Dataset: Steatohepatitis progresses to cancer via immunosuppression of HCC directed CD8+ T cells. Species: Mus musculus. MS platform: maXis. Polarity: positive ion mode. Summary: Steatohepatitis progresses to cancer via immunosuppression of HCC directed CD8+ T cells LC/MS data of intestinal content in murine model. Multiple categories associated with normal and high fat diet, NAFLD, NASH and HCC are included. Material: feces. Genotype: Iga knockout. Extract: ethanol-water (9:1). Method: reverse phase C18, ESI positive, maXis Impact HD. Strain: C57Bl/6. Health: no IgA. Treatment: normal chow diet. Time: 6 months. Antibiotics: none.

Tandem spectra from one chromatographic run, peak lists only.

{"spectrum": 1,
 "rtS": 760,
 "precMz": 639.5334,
 "mzs": [639.5369, 636.4917, 636.5410, 637.4424, 637.5540, 232.1343, 637.5197, 361.2378, 637.3258, 303.2350, 307.1525, 279.2361, 363.2569, 577.4781, 262.1690, 337.2365, 273.1797, 621.4728, 330.2506, 223.1741, 625.4463, 79.0517],
 "intensities": [1.00, 0.11, 0.10, 0.09, 0.07, 0.06, 0.05, 0.04, 0.04, 0.04, 0.04, 0.03, 0.03, 0.03, 0.03, 0.03, 0.03, 0.03, 0.03, 0.03, 0.03, 0.03]}

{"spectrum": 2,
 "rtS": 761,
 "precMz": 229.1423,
 "mzs": [229.1429, 130.0672, 203.1195, 204.9926, 163.9407, 146.0966, 175.0969, 171.0077, 162.0872, 173.0689],
 "intensities": [1.00, 0.13, 0.11, 0.10, 0.08, 0.08, 0.06, 0.06, 0.06, 0.05]}

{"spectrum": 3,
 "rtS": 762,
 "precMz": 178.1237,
 "mzs": [178.1269, 161.1062, 95.0583, 119.0527, 162.1051, 149.1196, 146.0180, 125.0483],
 "intensities": [1.00, 0.17, 0.10, 0.10, 0.09, 0.09, 0.08, 0.07]}

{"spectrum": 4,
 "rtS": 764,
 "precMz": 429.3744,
 "mzs": [429.3751, 165.0918, 177.0912, 427.3027, 163.1137, 191.1073, 179.1079, 149.0972, 178.0953, 206.1277, 205.1222, 175.1125, 202.1370, 95.0854, 247.1677, 219.1406, 192.1122, 150.0984, 191.1463, 147.0791, 176.0845, 220.1387],
 "intensities": [1.00, 0.34, 0.17, 0.14, 0.12, 0.09, 0.08, 0.07, 0.04, 0.04, 0.04, 0.04, 0.04, 0.03, 0.03, 0.03, 0.03, 0.03, 0.03, 0.03, 0.02, 0.02]}

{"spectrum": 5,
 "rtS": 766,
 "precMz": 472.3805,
 "mzs": [216.1388, 201.1157, 217.1416, 173.0821, 172.0751, 202.1203, 472.3742, 188.1080, 469.3644],
 "intensities": [1.00, 0.49, 0.13, 0.10, 0.09, 0.08, 0.08, 0.07, 0.05]}

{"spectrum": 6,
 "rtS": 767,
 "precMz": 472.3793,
 "mzs": [216.1400, 201.1150, 472.3797, 217.1413, 173.0813, 172.0745, 202.1176, 470.3655, 186.0927, 145.0879],
 "intensities": [1.00, 0.51, 0.15, 0.14, 0.09, 0.08, 0.07, 0.06, 0.05, 0.05]}

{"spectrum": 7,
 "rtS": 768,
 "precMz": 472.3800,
 "mzs": [216.1386, 201.1162, 217.1449, 202.1207, 188.1092, 186.0930, 472.3808, 172.0741, 469.3707, 173.0856, 187.0984],
 "intensities": [1.00, 0.47, 0.12, 0.12, 0.10, 0.09, 0.08, 0.06, 0.04, 0.04, 0.03]}

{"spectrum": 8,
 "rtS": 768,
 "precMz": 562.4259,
 "mzs": [562.4272, 308.1296, 294.1155, 392.2253, 364.1910, 295.1211, 378.2096, 548.4052, 406.2309, 420.2560, 448.2943, 350.1831, 264.2666, 546.3921, 547.4058, 542.4882, 322.1430, 560.3875, 476.3167, 292.1310, 379.2068, 490.3373],
 "intensities": [1.00, 0.13, 0.13, 0.07, 0.07, 0.07, 0.05, 0.05, 0.05, 0.05, 0.04, 0.04, 0.04, 0.03, 0.03, 0.03, 0.03, 0.03, 0.03, 0.03, 0.03, 0.03]}

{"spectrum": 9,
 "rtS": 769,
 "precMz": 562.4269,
 "mzs": [562.4254, 308.1300, 542.4938, 294.1143, 434.2731, 264.2668, 420.2578, 350.1776, 364.1928, 392.2191, 322.1472, 262.2560, 280.1000, 295.1214, 378.2133, 546.3916, 406.2381, 548.4025, 337.1669, 559.3776, 309.1305, 560.4161],
 "intensities": [1.00, 0.15, 0.14, 0.08, 0.06, 0.06, 0.06, 0.05, 0.05, 0.05, 0.04, 0.04, 0.04, 0.04, 0.04, 0.04, 0.03, 0.03, 0.03, 0.03, 0.03, 0.03]}

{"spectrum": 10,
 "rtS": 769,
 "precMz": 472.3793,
 "mzs": [216.1393, 201.1138, 217.1425, 173.0815, 472.3836, 469.3568, 186.0907, 188.1076, 470.4720, 470.3689, 202.1201, 145.0907, 187.0986, 172.0723],
 "intensities": [1.00, 0.44, 0.24, 0.10, 0.10, 0.08, 0.07, 0.05, 0.05, 0.04, 0.04, 0.04, 0.03, 0.03]}

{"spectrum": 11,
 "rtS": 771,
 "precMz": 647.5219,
 "mzs": [647.5236, 645.5062, 644.4929, 365.2688, 364.2694, 630.6298, 337.2369, 631.6174, 339.3448, 363.2416, 264.2736, 396.3218, 280.2705, 236.9451, 254.9596, 262.2516, 645.4503, 644.5684, 145.0902, 643.5071, 321.1537, 347.2523],
 "intensities": [1.00, 0.18, 0.12, 0.10, 0.03, 0.03, 0.03, 0.03, 0.03, 0.03, 0.03, 0.02, 0.02, 0.02, 0.02, 0.02, 0.02, 0.02, 0.01, 0.01, 0.01, 0.01]}

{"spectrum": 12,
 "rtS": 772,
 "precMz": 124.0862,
 "mzs": [124.0863, 116.9706, 115.9645, 78.0302],
 "intensities": [1.00, 0.01, 0.01, 0.01]}

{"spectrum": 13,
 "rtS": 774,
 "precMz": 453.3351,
 "mzs": [453.3348, 187.0368, 188.0415, 135.0824, 208.0885, 205.1998, 411.3297, 173.1217, 149.0824, 151.1221, 178.1301, 230.1664, 288.1385, 379.3526, 273.0390, 164.1145, 183.0464, 436.4163, 101.0625, 407.3724, 447.2705, 450.4264],
 "intensities": [1.00, 0.29, 0.06, 0.03, 0.03, 0.03, 0.03, 0.02, 0.02, 0.02, 0.02, 0.02, 0.02, 0.02, 0.02, 0.02, 0.02, 0.02, 0.02, 0.02, 0.02, 0.02]}

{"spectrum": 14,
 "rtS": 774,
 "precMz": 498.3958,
 "mzs": [216.1388, 201.1151, 498.3977, 496.4127, 217.1465, 202.1184, 496.3748, 187.0995, 216.1050, 172.0720, 173.0835, 145.0995, 187.0437, 198.0934, 234.1521, 145.0897, 481.3474, 438.3911, 188.1082],
 "intensities": [1.00, 0.40, 0.19, 0.10, 0.10, 0.07, 0.07, 0.06, 0.06, 0.05, 0.05, 0.04, 0.04, 0.04, 0.04, 0.04, 0.04, 0.04, 0.03]}

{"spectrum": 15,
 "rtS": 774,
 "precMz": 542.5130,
 "mzs": [542.5167, 540.5038, 522.4928, 524.5052, 252.2711, 253.2168, 523.4904, 270.2787, 539.5251, 506.4932, 525.5029, 240.2723, 271.2856, 270.2450, 504.4843, 284.2922, 300.2953, 285.2386, 283.2837, 123.1140, 262.2528, 264.2650],
 "intensities": [1.00, 0.72, 0.55, 0.54, 0.48, 0.48, 0.32, 0.31, 0.24, 0.13, 0.11, 0.10, 0.09, 0.09, 0.08, 0.08, 0.06, 0.06, 0.05, 0.05, 0.05, 0.05]}

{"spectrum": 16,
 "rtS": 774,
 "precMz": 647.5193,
 "mzs": [647.5225, 645.5060, 644.4922, 630.6151, 264.2692, 363.2489, 364.2532, 119.0835, 137.0651, 626.5010, 628.4974, 339.3287, 379.2493, 601.6114, 306.2804, 262.2487, 202.1164, 244.1097, 318.0660, 392.2779, 527.2375, 630.5117],
 "intensities": [1.00, 0.66, 0.31, 0.11, 0.10, 0.09, 0.09, 0.07, 0.06, 0.06, 0.06, 0.05, 0.05, 0.05, 0.05, 0.05, 0.05, 0.05, 0.05, 0.05, 0.05, 0.05]}

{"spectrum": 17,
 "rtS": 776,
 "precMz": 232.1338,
 "mzs": [232.1364, 204.1019, 161.0815, 189.0817, 148.0902, 175.0261, 115.0475, 177.1089, 149.0692, 172.0889, 124.0858, 191.0584, 218.1044, 135.1080, 203.0984, 120.0772, 187.0961, 189.1157, 175.0976, 185.8913, 162.0917],
 "intensities": [1.00, 0.38, 0.21, 0.18, 0.14, 0.11, 0.09, 0.08, 0.07, 0.07, 0.07, 0.07, 0.07, 0.06, 0.06, 0.06, 0.06, 0.05, 0.05, 0.05, 0.03]}

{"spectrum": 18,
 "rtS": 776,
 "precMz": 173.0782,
 "mzs": [173.0780, 130.0567],
 "intensities": [1.00, 0.11]}

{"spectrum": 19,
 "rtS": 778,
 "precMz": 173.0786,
 "mzs": [173.0771, 130.0636, 142.9811, 104.0508],
 "intensities": [1.00, 0.44, 0.15, 0.06]}

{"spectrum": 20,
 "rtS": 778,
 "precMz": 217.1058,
 "mzs": [217.1055, 176.0878, 173.0846, 174.9581, 116.9684, 204.1716, 172.0699, 150.0700],
 "intensities": [1.00, 0.11, 0.10, 0.09, 0.09, 0.09, 0.07, 0.07]}

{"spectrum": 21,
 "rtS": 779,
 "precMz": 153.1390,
 "mzs": [153.1399, 125.1117, 112.0756],
 "intensities": [1.00, 0.08, 0.04]}

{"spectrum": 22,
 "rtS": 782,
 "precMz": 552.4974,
 "mzs": [534.4896, 552.4982, 538.5199, 270.2812, 239.1991, 536.5009, 278.2867, 252.2696, 550.6324, 142.9397, 535.4908, 95.0844, 298.2776, 296.2948, 262.2547, 256.2336, 135.1205, 520.5196, 280.2660, 266.2862, 300.2893, 123.1149],
 "intensities": [1.00, 0.54, 0.49, 0.34, 0.30, 0.30, 0.24, 0.24, 0.22, 0.21, 0.19, 0.19, 0.17, 0.16, 0.14, 0.14, 0.13, 0.13, 0.13, 0.12, 0.12, 0.11]}

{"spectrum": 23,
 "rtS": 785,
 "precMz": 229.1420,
 "mzs": [229.1412, 129.9681, 163.9605, 149.0710, 187.1010, 147.0932, 162.0523, 201.1109, 186.9859, 217.1037, 204.1070],
 "intensities": [1.00, 0.20, 0.12, 0.11, 0.10, 0.09, 0.07, 0.07, 0.06, 0.06, 0.06]}

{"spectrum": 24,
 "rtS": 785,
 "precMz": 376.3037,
 "mzs": [106.0633, 374.3459, 374.3112, 357.2885, 367.2165, 151.1130, 141.0808, 195.1183, 215.0382, 153.0972, 309.1251, 359.9893, 206.0381, 318.2084],
 "intensities": [1.00, 0.26, 0.18, 0.15, 0.15, 0.14, 0.13, 0.12, 0.11, 0.08, 0.08, 0.07, 0.06, 0.06]}

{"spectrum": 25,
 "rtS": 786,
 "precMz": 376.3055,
 "mzs": [106.0640, 107.0661, 170.9747, 105.0727, 192.0703, 89.0603, 158.9690, 335.2892, 219.2175, 203.0246, 223.0180, 247.0282, 294.1920, 276.1280, 288.1320, 327.0860, 193.0610, 332.2435, 374.3453, 141.9688, 374.3842, 344.2884],
 "intensities": [1.00, 0.11, 0.07, 0.07, 0.07, 0.06, 0.06, 0.06, 0.06, 0.05, 0.05, 0.05, 0.05, 0.05, 0.05, 0.05, 0.05, 0.05, 0.04, 0.04, 0.04, 0.04]}

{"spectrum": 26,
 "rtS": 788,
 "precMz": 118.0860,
 "mzs": [118.0854, 83.0452, 92.9453],
 "intensities": [1.00, 0.06, 0.05]}

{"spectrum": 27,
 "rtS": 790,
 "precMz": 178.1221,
 "mzs": [178.1254, 137.9277, 119.0462],
 "intensities": [1.00, 0.09, 0.05]}

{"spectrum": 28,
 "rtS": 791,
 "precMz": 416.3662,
 "mzs": [416.3660, 151.0749, 150.0661, 191.1076, 177.0927, 122.0726, 193.1305, 152.0827, 135.0777, 201.1362, 414.3719, 143.0234, 139.0748, 164.0782, 176.0793, 414.2988, 85.1011, 240.3008, 149.0877, 405.7886, 151.0466, 123.0810],
 "intensities": [1.00, 0.74, 0.38, 0.20, 0.12, 0.10, 0.08, 0.07, 0.06, 0.05, 0.05, 0.04, 0.04, 0.04, 0.04, 0.04, 0.04, 0.03, 0.03, 0.03, 0.03, 0.03]}

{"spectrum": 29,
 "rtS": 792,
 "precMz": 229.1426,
 "mzs": [229.1424, 164.9687, 204.1064, 186.9862, 190.1068, 202.0847, 131.9653, 145.9557, 80.9391, 142.9882, 181.9775, 213.1139, 198.1039, 205.9970],
 "intensities": [1.00, 0.17, 0.14, 0.11, 0.11, 0.09, 0.07, 0.07, 0.06, 0.05, 0.05, 0.05, 0.05, 0.04]}

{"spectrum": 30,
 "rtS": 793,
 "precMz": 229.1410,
 "mzs": [229.1403, 145.9569, 128.9682, 174.0961, 142.9870, 148.0852, 202.9055, 213.1268, 181.9740, 189.0809, 119.9769, 146.9602, 186.0974, 198.1274, 88.0087, 175.0999, 187.1237],
 "intensities": [1.00, 0.28, 0.13, 0.11, 0.09, 0.08, 0.08, 0.08, 0.08, 0.08, 0.07, 0.07, 0.06, 0.06, 0.06, 0.06, 0.06]}

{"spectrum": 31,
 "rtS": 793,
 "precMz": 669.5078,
 "mzs": [669.5048, 667.4961, 666.5002, 610.4345, 611.4429, 665.5192, 666.4509, 651.4908, 667.3978, 666.6357, 222.1700, 450.3569, 594.4080, 137.0112, 667.5735, 332.1678, 625.4673, 657.5681, 104.0685, 163.1560, 232.1338, 266.2896],
 "intensities": [1.00, 0.40, 0.32, 0.22, 0.08, 0.06, 0.06, 0.04, 0.03, 0.03, 0.03, 0.03, 0.03, 0.03, 0.03, 0.03, 0.03, 0.03, 0.03, 0.03, 0.03, 0.03]}

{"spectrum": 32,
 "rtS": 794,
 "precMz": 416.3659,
 "mzs": [416.3654, 151.0762, 191.1070, 150.0688, 152.0842, 205.1221, 122.0700, 164.0850, 146.1122, 149.0943, 215.1842, 176.0770, 89.0559, 123.0740, 124.0837, 137.0576, 123.0392, 83.0856, 239.2414, 163.1125, 179.1085, 279.2644],
 "intensities": [1.00, 0.57, 0.17, 0.16, 0.15, 0.07, 0.04, 0.03, 0.03, 0.03, 0.03, 0.03, 0.02, 0.02, 0.02, 0.02, 0.02, 0.02, 0.02, 0.02, 0.02, 0.02]}

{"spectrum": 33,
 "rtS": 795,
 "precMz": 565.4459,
 "mzs": [565.4460, 548.4095, 202.1230, 549.4131, 282.2819, 188.1078, 520.3800, 562.4420, 300.2934, 264.2725, 217.1423, 216.1386, 535.3965, 203.1277, 504.3876, 521.3812, 536.4026, 283.2852, 563.4373, 174.0940, 544.5054, 550.5206],
 "intensities": [1.00, 0.42, 0.28, 0.15, 0.11, 0.11, 0.10, 0.09, 0.07, 0.07, 0.07, 0.06, 0.05, 0.05, 0.05, 0.04, 0.04, 0.04, 0.04, 0.04, 0.04, 0.04]}

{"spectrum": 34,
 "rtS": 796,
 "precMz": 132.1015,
 "mzs": [86.0950, 132.1010, 115.9608, 121.9677, 88.0038, 109.0217, 112.0145, 78.9986],
 "intensities": [1.00, 0.86, 0.08, 0.08, 0.07, 0.06, 0.05, 0.04]}

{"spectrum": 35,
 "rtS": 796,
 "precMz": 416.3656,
 "mzs": [416.3657, 151.0756, 191.1063, 150.0672, 205.1208, 152.0807, 135.0816, 163.0757, 164.0812, 165.0943, 326.3080, 178.0950, 180.0922, 123.0815, 122.0619, 285.1726, 163.0540, 324.1517, 176.0836, 83.0854, 281.1203, 135.0442],
 "intensities": [1.00, 0.70, 0.17, 0.08, 0.07, 0.06, 0.06, 0.05, 0.04, 0.04, 0.04, 0.04, 0.04, 0.03, 0.03, 0.03, 0.03, 0.03, 0.03, 0.03, 0.02, 0.02]}

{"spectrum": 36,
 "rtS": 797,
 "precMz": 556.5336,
 "mzs": [556.5325, 538.5228, 284.2976, 539.5263, 264.2713, 520.5135, 282.2814, 554.5203, 300.2925, 536.5040, 318.3015, 266.2870, 537.5048, 521.5088, 285.3000, 302.3054, 256.2632, 502.5031, 540.5382, 265.2749, 267.2876, 270.2867],
 "intensities": [1.00, 0.32, 0.09, 0.09, 0.08, 0.08, 0.08, 0.07, 0.06, 0.04, 0.03, 0.03, 0.03, 0.03, 0.02, 0.02, 0.02, 0.02, 0.02, 0.02, 0.02, 0.02]}

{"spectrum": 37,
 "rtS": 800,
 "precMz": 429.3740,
 "mzs": [429.3756, 165.0901, 427.3036, 191.1077, 177.1277, 205.1207, 106.0743, 179.1103, 163.1106, 159.1208, 83.0789, 149.1337, 261.1909, 203.1121, 277.1866, 190.0976, 219.1991, 162.0672, 409.3212, 167.0717, 175.1152, 177.0921],
 "intensities": [1.00, 0.24, 0.16, 0.15, 0.12, 0.11, 0.10, 0.10, 0.10, 0.09, 0.09, 0.08, 0.08, 0.07, 0.07, 0.07, 0.07, 0.06, 0.06, 0.06, 0.06, 0.06]}

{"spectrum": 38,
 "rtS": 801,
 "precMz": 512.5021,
 "mzs": [512.5012, 494.4894, 234.1472, 242.2498, 256.2640, 252.2724, 494.4244, 254.1874, 495.4984, 270.2859, 171.1026, 510.4734, 429.0010, 234.1118, 439.3525, 471.3677, 509.3450, 247.0558, 285.2973, 135.1198, 274.2611, 275.2869],
 "intensities": [1.00, 0.83, 0.40, 0.33, 0.27, 0.19, 0.18, 0.17, 0.17, 0.17, 0.15, 0.14, 0.12, 0.11, 0.11, 0.11, 0.11, 0.10, 0.10, 0.10, 0.10, 0.10]}

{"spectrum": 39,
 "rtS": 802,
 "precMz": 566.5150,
 "mzs": [548.5064, 566.5194, 253.2185, 564.5383, 296.2943, 265.2749, 264.2698, 278.2881, 549.5035, 266.2862, 545.5110, 279.2890, 564.4373, 282.2813, 270.2451, 550.5156, 211.2035, 320.2935, 551.5224, 284.2894, 546.5144, 283.2901],
 "intensities": [1.00, 0.98, 0.45, 0.44, 0.40, 0.32, 0.32, 0.30, 0.26, 0.15, 0.15, 0.14, 0.14, 0.13, 0.10, 0.09, 0.08, 0.08, 0.08, 0.07, 0.06, 0.05]}

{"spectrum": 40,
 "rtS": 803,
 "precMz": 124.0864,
 "mzs": [124.0862, 116.9673],
 "intensities": [1.00, 0.02]}

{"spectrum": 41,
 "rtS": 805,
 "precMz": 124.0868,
 "mzs": [124.0869, 83.0586],
 "intensities": [1.00, 0.02]}

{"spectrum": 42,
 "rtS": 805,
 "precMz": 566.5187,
 "mzs": [566.5193, 548.5074, 564.5364, 253.2191, 278.2845, 549.5112, 296.2925, 300.2922, 282.2825, 270.2428, 545.5151, 550.5247, 280.2621, 266.2846, 298.2795, 530.4916, 109.1020, 297.2906, 310.3130, 564.4493, 252.2733, 211.2086],
 "intensities": [1.00, 0.71, 0.57, 0.25, 0.22, 0.21, 0.16, 0.12, 0.11, 0.10, 0.09, 0.09, 0.09, 0.09, 0.08, 0.08, 0.08, 0.06, 0.06, 0.06, 0.06, 0.05]}

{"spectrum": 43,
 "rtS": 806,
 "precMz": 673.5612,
 "mzs": [673.5637, 671.5258, 670.5095, 670.5953, 604.5310, 587.4999, 669.9581, 581.7357, 250.1466, 281.2505, 391.2370, 669.5010, 302.2109, 329.3288, 187.0402, 670.4146, 137.0591, 253.1953, 563.7791, 278.2177, 437.3022, 154.1250],
 "intensities": [1.00, 0.38, 0.25, 0.07, 0.06, 0.05, 0.04, 0.04, 0.04, 0.04, 0.04, 0.04, 0.04, 0.04, 0.04, 0.04, 0.03, 0.03, 0.03, 0.03, 0.03, 0.03]}

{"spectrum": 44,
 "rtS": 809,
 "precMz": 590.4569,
 "mzs": [590.4570, 587.5507, 588.5529, 588.4933, 576.4461, 308.1255, 294.1145, 570.5317, 264.2737, 350.1772, 364.1954, 322.1458, 295.1193, 351.1881, 378.2145, 336.1623, 587.4554, 588.4172, 587.4171, 575.4323, 406.2460, 393.2335],
 "intensities": [1.00, 0.36, 0.24, 0.15, 0.14, 0.10, 0.07, 0.05, 0.05, 0.05, 0.04, 0.04, 0.04, 0.04, 0.03, 0.03, 0.03, 0.03, 0.03, 0.03, 0.03, 0.03]}

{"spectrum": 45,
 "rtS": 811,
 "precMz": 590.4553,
 "mzs": [590.4585, 587.5526, 588.5483, 308.1302, 576.4404, 294.1146, 434.2737, 392.2287, 570.5359, 577.4384, 322.1425, 587.4949, 548.4063, 406.2436, 378.2080, 266.1188, 295.1198, 313.2788, 574.4280, 264.2671, 541.5131, 364.1905],
 "intensities": [1.00, 0.53, 0.43, 0.17, 0.16, 0.10, 0.08, 0.07, 0.07, 0.06, 0.06, 0.05, 0.04, 0.04, 0.04, 0.04, 0.04, 0.04, 0.04, 0.03, 0.03, 0.03]}

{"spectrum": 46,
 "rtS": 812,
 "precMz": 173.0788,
 "mzs": [173.0768, 130.0536],
 "intensities": [1.00, 0.10]}

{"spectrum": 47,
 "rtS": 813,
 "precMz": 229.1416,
 "mzs": [229.1438, 145.9544, 142.9947, 204.0985, 186.9795, 118.9639, 187.0733, 119.9421, 160.0867, 175.1064],
 "intensities": [1.00, 0.26, 0.16, 0.08, 0.07, 0.07, 0.07, 0.06, 0.06, 0.06]}

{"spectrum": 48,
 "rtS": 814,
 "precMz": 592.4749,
 "mzs": [592.4716, 590.4581, 576.4402, 577.4583, 308.1314, 589.5567, 589.5046, 294.1158, 590.5618, 589.3886, 310.3156, 202.1262, 565.4516, 308.2966, 532.4160, 322.1426, 217.1452, 295.1267, 188.1098, 589.4458, 178.0563, 547.5153],
 "intensities": [1.00, 0.34, 0.14, 0.09, 0.09, 0.06, 0.06, 0.06, 0.05, 0.05, 0.05, 0.04, 0.04, 0.04, 0.04, 0.03, 0.03, 0.03, 0.03, 0.03, 0.03, 0.03]}

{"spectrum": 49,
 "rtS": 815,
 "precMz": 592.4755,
 "mzs": [592.4711, 590.4597, 576.4395, 548.4122, 577.4473, 589.5675, 177.0552, 590.5312, 589.4459, 589.5078, 574.5233, 174.0876, 518.3766, 202.1205, 265.1122, 392.2171, 420.2494, 196.1106, 295.1174, 336.3270, 308.3029, 310.3313],
 "intensities": [1.00, 0.39, 0.23, 0.11, 0.10, 0.08, 0.07, 0.07, 0.06, 0.05, 0.05, 0.04, 0.04, 0.04, 0.04, 0.04, 0.04, 0.03, 0.03, 0.03, 0.03, 0.03]}

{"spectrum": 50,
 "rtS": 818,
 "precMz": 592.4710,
 "mzs": [592.4728, 590.4534, 577.4460, 576.4417, 202.1235, 589.5733, 217.1453, 308.1292, 548.4064, 188.1071, 164.9221, 310.3105, 589.5054, 590.5582, 186.0914, 589.4066, 578.4592, 177.0574, 313.2652, 173.0881, 575.4637, 147.0684],
 "intensities": [1.00, 0.15, 0.13, 0.12, 0.09, 0.07, 0.06, 0.05, 0.05, 0.04, 0.03, 0.03, 0.03, 0.03, 0.03, 0.03, 0.03, 0.03, 0.02, 0.02, 0.02, 0.02]}

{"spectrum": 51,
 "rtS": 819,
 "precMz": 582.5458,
 "mzs": [582.5446, 452.3587, 563.5218, 562.5223, 580.5278, 453.3616, 296.2942, 545.5057, 268.3055, 580.6047, 241.2559, 564.5301, 579.4897, 83.0830, 267.2293, 97.1031, 278.2823, 165.0899, 316.2892, 343.3076, 325.2930, 368.3564],
 "intensities": [1.00, 0.48, 0.36, 0.34, 0.28, 0.23, 0.21, 0.14, 0.14, 0.13, 0.12, 0.12, 0.11, 0.10, 0.10, 0.10, 0.10, 0.09, 0.09, 0.08, 0.08, 0.08]}

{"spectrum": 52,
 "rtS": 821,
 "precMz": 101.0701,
 "mzs": [101.0695, 100.0738, 100.0578, 101.1151],
 "intensities": [1.00, 0.17, 0.05, 0.03]}

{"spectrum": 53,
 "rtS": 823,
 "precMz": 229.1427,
 "mzs": [229.1422, 189.1190, 161.0838, 121.9675, 214.1105, 145.9560, 184.8898, 119.9700, 148.0877, 163.9658],
 "intensities": [1.00, 0.31, 0.12, 0.10, 0.10, 0.09, 0.08, 0.08, 0.07, 0.06]}

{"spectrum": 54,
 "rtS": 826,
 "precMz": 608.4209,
 "mzs": [608.4187, 605.4998, 263.1584, 606.4705, 281.2495, 370.2366, 606.6039, 137.0600, 221.2353, 204.1003, 309.2823, 606.5456, 97.1006, 606.4060, 147.1149, 605.3412, 149.1007, 153.1631, 295.2193, 526.1395, 563.4280, 157.1161],
 "intensities": [1.00, 0.05, 0.05, 0.03, 0.03, 0.03, 0.02, 0.02, 0.02, 0.02, 0.02, 0.02, 0.02, 0.02, 0.02, 0.02, 0.02, 0.02, 0.02, 0.02, 0.02, 0.02]}

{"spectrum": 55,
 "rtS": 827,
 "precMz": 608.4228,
 "mzs": [608.4203, 281.2424, 606.4795, 606.4565, 263.2425, 606.5475, 327.2888, 605.4257, 605.5187, 606.6145, 81.0677, 245.2310, 263.1678, 605.4741, 411.3180, 328.2993, 606.3713, 97.1004, 135.1147, 336.1609, 490.4446, 471.3973],
 "intensities": [1.00, 0.04, 0.03, 0.03, 0.03, 0.03, 0.02, 0.02, 0.02, 0.02, 0.02, 0.01, 0.01, 0.01, 0.01, 0.01, 0.01, 0.01, 0.01, 0.01, 0.01, 0.01]}

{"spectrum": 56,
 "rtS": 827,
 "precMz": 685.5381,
 "mzs": [685.5370, 101.0696, 683.5256, 682.4918, 682.6276, 263.1662, 102.1261, 282.2845, 447.3716, 374.2600, 474.2915, 668.5032, 432.3218, 683.3693, 683.4691, 87.0393, 239.2227, 264.1653, 254.1109, 280.2691, 299.0636, 299.1817],
 "intensities": [1.00, 0.47, 0.12, 0.10, 0.09, 0.08, 0.08, 0.08, 0.06, 0.05, 0.05, 0.04, 0.04, 0.04, 0.04, 0.04, 0.04, 0.04, 0.04, 0.04, 0.04, 0.04]}

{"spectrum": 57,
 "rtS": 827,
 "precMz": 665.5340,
 "mzs": [665.5349, 662.5272, 663.5157, 663.4558, 80.9466, 647.4886, 631.4714, 663.5601, 612.4405, 605.4553, 246.1503, 197.0986, 361.2446, 366.3348, 602.5082, 397.3795, 282.2765, 390.1801, 97.0974, 663.9493, 90.0587, 177.1273],
 "intensities": [1.00, 0.11, 0.10, 0.08, 0.07, 0.06, 0.05, 0.05, 0.04, 0.03, 0.03, 0.03, 0.03, 0.03, 0.03, 0.03, 0.03, 0.03, 0.03, 0.03, 0.02, 0.02]}

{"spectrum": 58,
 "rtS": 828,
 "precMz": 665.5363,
 "mzs": [665.5327, 662.5200, 663.5187, 663.4294, 663.1322, 663.7833, 612.4572, 661.5367, 647.4922, 662.7849, 631.4796, 571.5238, 307.2711, 650.6430, 187.0930, 150.8208, 246.1507, 348.1616, 121.1033, 264.2694, 645.5031, 317.8924],
 "intensities": [1.00, 0.13, 0.12, 0.05, 0.04, 0.04, 0.04, 0.03, 0.03, 0.03, 0.03, 0.03, 0.03, 0.03, 0.03, 0.03, 0.03, 0.02, 0.02, 0.02, 0.02, 0.02]}

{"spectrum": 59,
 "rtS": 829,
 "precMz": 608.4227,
 "mzs": [608.4216, 606.4456, 223.1328, 263.2321, 606.5533, 605.4279, 590.4488, 591.4654, 263.1442, 245.2318, 519.4237, 109.1024, 604.4935, 606.5002, 340.3513, 601.1332, 606.1755, 462.3373, 264.1883, 516.4711, 587.5078, 590.5372],
 "intensities": [1.00, 0.07, 0.04, 0.04, 0.03, 0.03, 0.03, 0.03, 0.02, 0.02, 0.02, 0.02, 0.02, 0.02, 0.02, 0.02, 0.02, 0.02, 0.02, 0.02, 0.02, 0.02]}

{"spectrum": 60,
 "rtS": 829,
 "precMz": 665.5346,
 "mzs": [665.5404, 662.5092, 663.4149, 663.1197, 663.4553, 662.8066, 663.4995, 300.2962, 662.6000, 598.5236, 99.1187, 246.1618, 525.4785, 604.5406, 394.3631, 549.2485, 648.4880, 650.6559, 166.1238, 497.4465, 617.4118, 663.7009],
 "intensities": [1.00, 0.07, 0.06, 0.06, 0.05, 0.05, 0.05, 0.04, 0.03, 0.03, 0.03, 0.03, 0.03, 0.03, 0.03, 0.03, 0.03, 0.03, 0.02, 0.02, 0.02, 0.02]}
